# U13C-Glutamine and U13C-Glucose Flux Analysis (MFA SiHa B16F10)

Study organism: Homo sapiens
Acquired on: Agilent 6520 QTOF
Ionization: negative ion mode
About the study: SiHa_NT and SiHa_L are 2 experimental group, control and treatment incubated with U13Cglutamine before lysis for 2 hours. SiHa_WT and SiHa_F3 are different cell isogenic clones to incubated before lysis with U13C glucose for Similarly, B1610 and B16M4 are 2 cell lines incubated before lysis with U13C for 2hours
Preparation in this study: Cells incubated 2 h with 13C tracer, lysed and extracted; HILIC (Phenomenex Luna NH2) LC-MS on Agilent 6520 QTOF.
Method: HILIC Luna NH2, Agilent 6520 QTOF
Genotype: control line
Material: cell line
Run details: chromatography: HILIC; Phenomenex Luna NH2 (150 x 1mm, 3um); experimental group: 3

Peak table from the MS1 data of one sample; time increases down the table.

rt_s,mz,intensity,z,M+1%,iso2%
684,192.069,2.6e3,-,-,-
684,519.324,1.7e3,-,-,-
684,449.282,1.5e3,-,-,-
684,389.306,1.4e3,-,-,-
684,716.030,1.4e3,-,-,-
684,664.888,1.2e3,-,-,-
684,793.889,1.1e3,-,-,-
684,441.942,1.1e3,-,-,-
684,462.276,1.1e3,-,-,-
684,654.915,1.0e3,-,-,-
685,346.018,2.9e3,-,-,-
685,591.010,2.8e3,-,-,-
685,774.960,2.6e3,-,-,-
685,494.300,1.9e3,-,-,-
685,708.900,1.8e3,-,-,-
685,448.261,1.8e3,-,-,-
685,291.008,1.6e3,-,-,-
685,739.997,1.4e3,-,-,-
685,478.971,1.4e3,-,-,-
685,339.157,1.4e3,-,-,-
685,966.994,1.3e3,-,-,-
685,619.015,1.1e3,-,-,-
686,373.010,2.3e3,-,-,-
686,208.071,2.0e3,-,-,-
686,630.947,1.7e3,-,-,-
686,484.993,1.5e3,-,-,-
686,318.148,1.1e3,-,-,-
686,607.373,1.0e3,-,-,-
686,682.960,9.9e2,-,-,-
687,146.028,3.0e3,-,-,-
687,626.915,2.6e3,-,-,-
687,257.048,2.6e3,-,-,-
687,334.144,2.0e3,-,-,-
687,202.054,1.6e3,-,-,-
687,471.032,1.6e3,-,-,-
687,500.916,1.5e3,-,-,-
687,377.187,1.4e3,-,-,-
687,461.284,1.4e3,-,-,-
687,705.966,1.4e3,-,-,-
687,270.101,1.4e3,-,-,-
